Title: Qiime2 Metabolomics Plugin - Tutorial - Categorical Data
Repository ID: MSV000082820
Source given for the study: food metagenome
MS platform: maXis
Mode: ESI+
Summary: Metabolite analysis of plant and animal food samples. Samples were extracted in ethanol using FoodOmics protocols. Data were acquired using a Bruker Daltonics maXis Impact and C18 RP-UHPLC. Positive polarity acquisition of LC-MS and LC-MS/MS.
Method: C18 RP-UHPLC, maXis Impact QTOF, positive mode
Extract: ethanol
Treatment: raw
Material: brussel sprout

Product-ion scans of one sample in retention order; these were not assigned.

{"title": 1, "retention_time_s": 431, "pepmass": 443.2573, "mz": [155.011,183.042,98.984,130.064,261.223,317.247,156.017], "intensity": [100,55,26,7,7,5,4]}

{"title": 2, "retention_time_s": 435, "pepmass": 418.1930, "mz": [130.065,245.108,301.135,287.120,275.121,160.076,271.126,257.110,272.097,289.133,286.111,259.125,256.099,272.131,131.068,288.127,302.137,299.120], "intensity": [100,41,40,36,33,28,26,22,14,13,13,10,9,9,9,9,9,8]}

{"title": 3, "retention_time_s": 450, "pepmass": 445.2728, "mz": [155.011,183.042,98.984,130.064,184.044,95.086,316.288,443.234,184.069,109.103], "intensity": [100,71,23,9,7,6,5,5,5,4]}

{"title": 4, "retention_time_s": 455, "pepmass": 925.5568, "mz": [337.275,183.042,338.277,201.053,445.271,155.011,263.236,339.283,127.017], "intensity": [100,53,26,15,11,9,5,5,4]}

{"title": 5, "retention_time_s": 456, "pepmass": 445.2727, "mz": [155.010,183.043,98.984,263.237,156.015], "intensity": [100,60,21,6,4]}

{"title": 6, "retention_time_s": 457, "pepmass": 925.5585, "mz": [337.274,183.043,338.278,201.051,445.273,155.010,263.238,922.018,335.260,127.016,184.048], "intensity": [100,52,22,15,11,9,7,7,6,5,5]}

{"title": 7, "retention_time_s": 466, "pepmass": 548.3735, "mz": [372.243,196.112,372.744,335.190,317.180,149.013,131.002,167.023,205.117,373.246,336.194,130.064,261.222,318.183,121.101,391.219,335.258,242.136], "intensity": [100,75,51,49,35,27,15,14,13,13,10,10,8,7,7,7,7,6]}

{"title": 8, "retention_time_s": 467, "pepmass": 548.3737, "mz": [372.243,196.112,335.190,372.744,317.180,149.013,131.001,167.022,205.117,336.193,373.245,261.221,335.259,318.182,545.345,242.135,391.217,130.064], "intensity": [100,81,59,44,35,28,18,14,14,12,10,10,8,8,7,6,6,6]}

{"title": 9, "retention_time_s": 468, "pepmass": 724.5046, "mz": [372.243,375.252,372.745,196.112,467.373,376.254,373.245,335.190,317.179,205.118], "intensity": [100,92,51,26,15,14,14,9,6,4]}

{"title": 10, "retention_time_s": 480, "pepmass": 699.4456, "mz": [699.444,697.429,696.416,389.232,184.074,349.201,333.200,405.227,351.215,534.416,335.224,517.385,335.263,373.237,161.130,390.232,347.184,407.241], "intensity": [100,24,11,8,7,6,6,5,3,3,2,2,2,2,2,2,2,2]}

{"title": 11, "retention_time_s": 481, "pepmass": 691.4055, "mz": [691.406,413.181,519.294,547.399,567.477,414.183,335.250,291.198,275.200,423.276,121.100,184.074,270.321,689.443,688.438,387.223,366.241,339.288], "intensity": [100,16,13,7,6,6,5,5,5,4,4,4,4,4,4,4,4,4]}

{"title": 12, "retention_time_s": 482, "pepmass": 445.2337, "mz": [443.334,155.010,183.042,445.235,98.984,389.164,333.109,184.073,179.066,202.108,130.067], "intensity": [100,36,26,9,7,6,6,6,5,5,4]}
